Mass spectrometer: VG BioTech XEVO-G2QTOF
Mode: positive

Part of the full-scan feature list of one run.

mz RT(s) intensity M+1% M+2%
711.289 240 2.0e2 - -
207.103 240 1.5e2 - -
209.118 240 1.4e2 - -
341.140 240 1.3e2 - -
344.151 240 4.0e2 - -
917.234 240 2.1e2 - -
113.962 240 1.9e2 - -
588.258 240 1.8e2 - -
157.088 240 1.3e2 - -
227.128 241 3.0e2 - -
974.250 241 2.2e2 - -
650.231 241 2.2e2 - -
130.011 241 1.4e2 - -
287.054 241 3.0e2 - -
533.124 241 2.9e2 - -
599.206 241 2.1e2 - -
183.101 241 1.9e2 - -
112.016 241 2.3e2 - -
533.267 241 1.7e2 - -
533.141 241 1.5e2 - -
206.088 242 1.5e2 - -
450.105 242 1.5e2 - -
169.976 242 4.5e2 - -
186.956 242 3.3e2 - -
572.283 242 2.9e2 - -
572.260 242 2.2e2 - -
341.071 242 2.2e2 - -
373.130 242 2.0e2 - -
636.249 242 1.8e2 - -
961.248 242 1.7e2 - -
141.089 242 1.2e2 - -
207.135 242 3.7e2 - -
777.278 242 2.6e2 - -
652.259 242 2.3e2 - -
164.040 242 1.8e2 - -
777.255 243 3.7e2 54 -
225.149 243 2.5e2 - -
836.295 243 2.2e2 - -
171.993 243 2.2e2 - -
855.319 243 1.4e2 - -
573.277 243 1.4e2 - -
733.915 243 3.4e2 - -
181.120 243 2.9e2 - -
129.127 243 2.7e2 - -
734.522 243 2.3e2 - -
733.535 243 1.5e2 - -
302.043 244 2.0e2 - -
145.048 244 1.3e2 - -
347.117 245 1.5e2 - -
371.213 247 2.0e2 - -
588.265 247 1.7e2 - -
133.100 248 3.1e2 - -
666.213 248 2.4e2 - -
371.194 248 1.5e2 - -
154.994 248 1.2e2 - -
803.285 250 1.4e2 - -
625.145 251 3.0e2 - -
467.117 251 2.0e2 - -
153.129 251 1.8e2 - -
292.160 251 1.4e2 - -
671.164 251 4.3e2 - -
839.290 251 4.3e2 - -
411.149 251 2.0e2 - -
147.931 251 1.8e2 - -
233.114 251 1.7e2 - -
147.118 251 1.6e2 - -
592.295 251 1.5e2 - -
821.284 252 3.7e2 - -
595.154 252 2.9e2 - -
442.220 252 2.8e2 - -
130.009 252 2.5e2 - -
328.155 252 1.5e2 - -
315.132 252 4.5e2 - -
158.004 252 4.4e2 - -
653.153 252 4.1e2 - -
654.150 252 3.2e2 - -
205.128 252 2.7e2 - -
155.107 252 2.3e2 - -
595.198 252 1.7e2 - -
221.160 252 1.3e2 - -
163.112 253 2.4e2 - -
181.123 253 2.1e2 - -
549.173 253 2.1e2 - -
223.130 253 1.4e2 - -
625.168 253 4.5e2 - -
582.218 253 3.6e2 - -
125.058 253 1.3e2 - -
189.131 253 1.2e2 - -
186.958 255 3.6e2 - -
636.257 255 3.6e2 - -
158.001 255 2.4e2 - -
301.032 256 3.4e2 - -
620.258 256 1.9e2 - -
792.327 256 2.7e2 - -
171.994 256 1.9e2 - -
151.112 257 4.2e2 - -
109.100 257 2.4e2 - -
387.198 257 2.0e2 - -
555.187 257 1.5e2 - -
171.989 257 1.3e2 - -
147.044 257 1.2e2 - -
372.210 258 3.5e2 - -
591.164 258 1.8e2 - -
159.963 258 1.2e2 - -
186.952 258 2.3e2 - -
694.176 258 1.8e2 - -
237.148 259 1.8e2 - -
373.140 259 1.4e2 - -
225.150 260 1.8e2 - -
341.137 260 1.8e2 - -
551.109 260 1.3e2 - -
837.292 260 1.2e2 - -
637.174 260 4.4e2 - -
405.124 260 2.8e2 - -
652.237 260 1.9e2 - -
785.204 260 1.5e2 - -
638.164 260 1.4e2 - -
135.116 260 1.4e2 - -
533.207 261 1.9e2 - -
401.157 261 1.9e2 - -
147.930 261 1.5e2 - -
147.117 261 1.4e2 - -
235.134 261 1.3e2 - -
519.199 261 1.2e2 - -
648.197 261 1.2e2 - -
424.113 262 3.3e2 - -
193.155 262 2.7e2 - -
409.154 262 2.6e2 - -
563.190 262 2.4e2 - -
182.987 262 2.3e2 - -
135.078 262 2.2e2 - -
501.195 262 2.1e2 - -
405.137 264 3.2e2 - -
141.091 264 3.1e2 - -
135.081 264 2.3e2 - -
107.084 264 2.0e2 - -
181.125 264 1.7e2 - -
171.148 264 1.4e2 - -
184.985 264 1.6e2 - -
308.089 264 1.5e2 - -
158.001 265 4.5e2 - -
128.950 265 3.4e2 - -
155.104 265 1.9e2 - -
199.989 265 1.6e2 - -
147.042 265 1.3e2 - -
251.129 266 3.2e2 - -
469.145 266 3.2e2 - -
590.266 266 2.5e2 - -
141.958 266 2.2e2 - -
213.186 266 1.8e2 - -
465.104 266 1.7e2 - -
202.953 266 1.5e2 - -
107.086 266 1.3e2 - -
158.005 266 4.0e2 - -
499.198 266 3.5e2 - -
233.118 267 3.3e2 - -
836.307 267 2.6e2 - -
211.136 267 2.3e2 - -
112.020 267 2.0e2 - -
153.129 267 1.4e2 - -
186.953 268 1.7e2 - -
565.213 269 2.3e2 - -
181.119 270 2.4e2 - -
678.225 270 2.2e2 - -
197.120 270 1.2e2 - -
606.260 272 3.9e2 - -
163.148 272 3.9e2 - -
632.188 272 2.2e2 - -
225.595 272 1.9e2 - -
822.296 272 1.4e2 - -
135.080 273 3.9e2 - -
405.123 273 1.6e2 - -
182.987 273 1.6e2 - -
629.151 274 3.0e2 - -
141.094 274 1.7e2 - -
197.157 274 1.4e2 - -
207.138 274 1.3e2 - -
447.218 275 3.8e2 - -
465.230 275 3.7e2 - -
153.127 275 1.8e2 - -
195.136 275 1.3e2 - -
253.141 275 3.9e2 - -
287.058 275 3.4e2 - -
211.129 275 2.7e2 - -
579.184 275 2.5e2 - -
727.199 275 1.7e2 - -
149.930 275 1.7e2 - -
564.194 275 1.6e2 - -
706.244 276 3.2e2 61 -
678.249 276 2.7e2 - -
450.236 276 2.6e2 - -
536.110 276 2.5e2 - -
287.052 276 2.2e2 - -
607.811 276 1.2e2 - -
303.085 276 3.7e2 - -
154.991 276 2.4e2 - -
111.984 276 1.7e2 - -
705.216 277 2.6e2 - -
651.242 277 2.0e2 - -
211.134 277 2.0e2 - -
